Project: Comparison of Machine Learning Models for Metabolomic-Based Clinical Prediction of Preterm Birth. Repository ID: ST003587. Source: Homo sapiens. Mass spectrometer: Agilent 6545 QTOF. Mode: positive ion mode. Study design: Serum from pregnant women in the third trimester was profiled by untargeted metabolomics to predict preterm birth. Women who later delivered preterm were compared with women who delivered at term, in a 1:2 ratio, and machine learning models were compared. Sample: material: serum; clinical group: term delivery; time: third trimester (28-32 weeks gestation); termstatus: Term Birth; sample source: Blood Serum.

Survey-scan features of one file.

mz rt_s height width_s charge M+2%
489.822 707 3.0e2 3 - -
78.999 707 3.3e2 3 - -
80.940 709 4.3e2 39 - -
305.244 711 3.4e2 4 - -
496.328 711 3.6e2 12 - -
101.071 712 4.2e2 13 - -
78.999 713 3.2e2 4 - -
562.368 715 3.8e2 10 - -
186.980 715 3.2e2 7 - -
566.621 716 5.4e2 15 - -
473.286 716 3.5e2 1 - -
335.150 716 4.4e2 4 - -
247.167 716 3.7e2 13 - -
466.533 717 8.5e2 6 1 -
92.503 718 3.5e2 5 - -
121.966 719 8.4e2 85 - -
311.255 719 1.5e3 8 - -
355.281 719 9.4e2 20 - -
123.964 719 4.6e2 57 - -
564.606 719 8.4e2 17 1 -
378.356 720 3.4e2 4 - -
254.247 721 3.6e2 23 - -
140.068 722 7.4e2 5 - -
509.381 722 6.2e2 2 - -
460.362 722 1.5e3 3 1 -
459.268 722 1.1e3 2 - -
432.331 722 4.3e2 1 - -
311.145 722 3.9e2 9 - -
460.269 722 6.2e2 7 - -
489.353 722 4.7e2 6 - -
90.976 723 5.1e2 2 - -
485.111 724 6.1e2 3 - -
507.292 724 5.9e2 5 - -
530.367 725 4.7e2 3 - -
487.359 727 3.4e2 4 - -
101.071 727 3.8e2 21 - -
443.333 727 4.1e2 6 - -
247.166 728 3.9e2 39 - -
399.307 729 3.5e2 6 - -
134.118 730 1.0e3 88 - -
387.162 732 3.9e2 2 - -
385.167 732 8.5e2 4 - -
373.210 732 5.9e2 4 - -
329.247 732 6.1e2 3 - -
441.202 733 4.0e2 4 - -
333.276 733 4.1e2 4 - -
105.953 734 8.6e2 60 - -
450.319 734 3.4e2 3 - -
314.268 734 1.1e3 4 - -
111.020 734 5.9e2 147 - -
145.985 734 4.4e2 110 - -
365.135 734 3.1e2 9 - -
311.148 735 5.1e2 8 - -
354.173 735 3.4e2 2 - -
352.177 735 9.8e2 3 - -
216.922 736 3.8e2 3 - -
525.349 737 3.8e2 6 - -
80.940 739 5.2e2 21 - -
124.087 739 1.2e3 27 - -
243.884 740 3.2e2 2 - -
75.945 740 3.6e2 4 - -
566.621 740 3.4e2 7 - -
216.923 740 3.0e2 4 - -
123.092 740 1.5e3 281 - -
520.580 740 5.0e2 8 - -
429.153 741 5.0e2 4 - -
508.580 741 5.0e2 8 - -
365.159 741 4.5e2 1 - -
417.198 741 3.7e2 2 - -
140.068 741 3.4e2 13 - -
349.210 742 5.5e2 3 - -
305.246 742 1.1e3 4 - -
180.138 743 4.1e2 22 - -
130.159 744 4.5e2 83 - -
566.621 745 3.1e2 6 - -
282.278 745 5.6e2 6 - -
139.987 745 6.5e2 13 - -
117.980 745 3.2e2 5 - -
98.961 746 1.0e3 12 - -
243.884 746 3.2e2 3 - -
140.995 746 6.1e2 12 - -
100.956 746 4.4e2 12 - -
99.969 746 4.1e2 12 - -
186.981 746 1.2e3 13 - -
118.967 746 3.5e2 11 - -
80.940 747 3.7e2 4 - -
161.969 747 3.3e2 2 - -
114.956 747 3.3e2 10 - -
75.945 747 3.7e2 6 - -
341.158 748 5.1e2 7 - -
376.318 748 5.0e2 3 - -
568.564 748 6.1e2 7 1 -
140.068 749 9.8e2 4 - -
437.193 749 5.6e2 6 - -
535.395 749 1.1e3 3 - -
90.976 749 5.3e2 10 - -
727.273 749 4.5e2 1 - -
557.378 749 4.3e2 2 - -
294.938 749 3.4e2 4 - -
405.153 749 9.8e2 5 - -
463.338 749 5.7e2 5 - -
489.353 749 4.4e2 5 - -
266.172 749 4.0e2 5 - -
487.338 749 3.1e2 4 - -
513.354 749 3.1e2 1 - -
509.379 750 8.2e2 3 - -
381.203 751 4.2e2 2 - -
638.605 752 3.6e2 6 - -
80.940 752 3.5e2 9 - -
369.426 752 3.1e2 4 - -
566.621 752 3.1e2 2 - -
75.945 753 4.3e2 7 - -
524.602 753 4.2e2 9 - -
123.964 753 3.5e2 2 - -
118.967 753 4.4e2 14 - -
99.969 753 4.2e2 11 - -
254.247 753 3.2e2 11 - -
116.972 754 1.0e3 18 - -
100.956 754 3.6e2 10 - -
145.955 754 8.6e2 16 - -
243.884 754 4.0e2 11 - -
224.164 755 5.3e2 208 - -
548.611 756 3.4e2 11 - -
350.211 758 4.4e2 3 - -
284.909 759 3.2e2 7 - -
123.964 761 4.0e2 9 - -
536.611 762 4.4e2 8 - -
80.940 763 3.6e2 7 - -
363.182 764 6.9e2 3 - -
460.269 764 5.0e2 9 - -
180.138 764 3.7e2 25 - -
561.411 765 4.5e2 7 - -
535.323 766 3.2e2 2 - -
408.307 768 9.8e2 5 1 -
431.383 768 6.2e2 5 - -
247.167 772 4.0e2 19 - -
123.964 772 3.6e2 8 - -
254.247 772 3.3e2 10 - -
469.387 773 7.8e2 4 - -
514.444 773 3.8e2 3 - -
491.369 774 1.4e3 4 1 -
521.419 774 4.5e2 6 - -
431.383 776 1.3e3 3 1 -
460.269 776 4.3e2 8 - -
582.206 777 4.5e2 2 - -
584.487 777 4.9e2 2 - -
424.281 777 4.5e2 5 - -
583.393 778 1.2e3 3 - -
266.173 778 7.7e2 5 - -
513.352 778 7.3e2 3 - -
537.411 778 7.2e2 3 - -
559.394 778 4.7e2 2 - -
218.920 778 3.3e2 5 - -
541.384 778 3.2e2 2 - -
250.178 778 5.8e2 6 - -
294.938 778 5.2e2 97 - -
437.192 778 5.1e2 6 - -
492.372 778 4.1e2 3 - -
605.375 778 4.0e2 3 - -
158.964 778 1.7e3 5 - -
90.976 778 1.2e3 3 - -
515.369 778 6.4e2 3 - -
489.354 778 5.7e2 4 - -
607.391 779 1.7e3 2 1 -
586.503 779 7.8e2 4 1 -
216.923 779 7.3e2 43 - -
354.193 779 3.8e2 6 - -
362.925 779 3.6e2 15 - -
395.219 780 1.4e3 7 1 40
140.068 780 6.7e2 5 - -
430.912 782 4.6e2 116 - -
431.382 782 3.3e2 6 - -
90.507 783 4.2e2 4 - -
145.955 783 4.6e2 5 - -
429.404 783 3.9e2 4 - -
708.509 784 4.5e2 19 - -
254.247 784 3.7e2 14 - -
139.987 784 3.4e2 3 - -
98.961 785 4.6e2 5 - -
514.445 786 4.0e2 9 - -
107.966 786 6.2e2 81 - -
617.473 787 5.0e2 3 - -
509.362 787 3.0e2 3 - -
491.369 787 1.5e3 4 1 -
406.328 787 1.2e3 9 1 -
535.395 787 6.8e2 3 - -
513.352 787 4.8e2 2 - -
140.068 787 8.6e2 3 - -
339.181 787 7.6e2 6 - -
247.166 787 3.6e2 33 - -
266.173 787 3.6e2 3 - -
615.457 787 3.3e2 3 - -
585.409 788 1.8e3 3 1 -
243.941 788 8.3e2 26 - -
607.390 788 6.4e2 3 - -
589.442 788 4.2e2 2 - -
218.920 788 3.3e2 6 - -
380.208 788 1.6e3 6 1 55
437.193 788 4.3e2 4 - -
407.168 788 3.5e2 4 - -
